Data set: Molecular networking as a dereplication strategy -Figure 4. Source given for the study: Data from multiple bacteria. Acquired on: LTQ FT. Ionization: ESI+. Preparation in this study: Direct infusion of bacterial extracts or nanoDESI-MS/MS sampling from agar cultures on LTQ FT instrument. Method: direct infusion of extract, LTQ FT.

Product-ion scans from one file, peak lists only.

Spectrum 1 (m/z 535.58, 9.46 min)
525.32 100
525.89 50
517.28 25
526.49 24
405.79 24
490.84 13
523.14 10
406.41 10
516.23 8
515.24 6

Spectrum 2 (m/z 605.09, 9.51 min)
587.40 100
586.40 95
451.19 58
574.24 40
575.41 21
443.07 16
353.11 10
543.19 8
561.18 6
302.18 6

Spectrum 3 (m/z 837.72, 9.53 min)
818.47 100
819.57 62
579.34 15
685.49 10
580.48 6
686.40 6
674.45 6
474.34 4
322.31 3

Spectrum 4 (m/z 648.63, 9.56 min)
630.30 100
632.49 42
629.53 34
496.48 32
484.41 19
615.50 19
519.47 16
631.24 15
604.27 14
485.27 11

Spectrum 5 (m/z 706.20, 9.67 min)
543.07 100
687.22 61
509.24 40
645.10 38
381.27 25
675.25 23
688.17 23
525.19 18
537.49 16
616.35 15

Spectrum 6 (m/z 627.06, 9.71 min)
608.26 100
609.35 80
555.35 64
352.24 58
582.30 24
617.19 16
350.32 16
566.27 15
475.64 13
618.09 12

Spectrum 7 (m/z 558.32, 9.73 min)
539.23 100
540.24 43
543.31 16
515.38 15
541.23 15
429.11 12
548.81 11
511.31 9
513.47 9
548.28 9

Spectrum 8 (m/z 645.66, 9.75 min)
630.42 100
494.27 90
392.31 41
613.47 38
482.38 32
631.48 30
627.25 24
483.34 23
495.34 16
626.37 16

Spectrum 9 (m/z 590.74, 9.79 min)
572.25 100
435.22 75
306.12 61
436.22 55
571.35 53
573.24 48
580.83 21
307.17 16
308.19 13
500.19 8

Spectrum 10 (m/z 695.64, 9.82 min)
676.44 100
677.39 73
645.62 52
665.41 41
646.59 33
651.29 31
678.40 30
664.43 21
565.05 16
537.14 14

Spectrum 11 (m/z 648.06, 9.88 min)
629.32 100
630.33 75
632.60 49
495.46 31
533.37 31
519.26 22
496.36 20
393.31 18
532.58 16
615.55 14

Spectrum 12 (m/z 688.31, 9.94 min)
669.13 100
525.29 46
670.38 40
572.22 36
363.20 36
657.06 21
643.40 19
350.29 17
559.74 16
627.46 16

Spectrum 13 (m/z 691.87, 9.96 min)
529.30 100
631.17 92
673.27 88
434.34 73
511.11 62
674.23 39
661.12 38
601.26 34
682.65 25
528.21 19

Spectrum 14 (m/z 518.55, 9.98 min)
501.27 100
280.16 63
500.46 49
290.18 41
502.68 23
434.01 16
262.18 16
433.19 14
475.65 13
483.72 13

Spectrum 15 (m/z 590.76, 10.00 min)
435.20 100
572.35 72
571.38 72
436.22 47
306.24 46
573.31 31
307.16 12
508.68 6
308.25 5
288.20 4
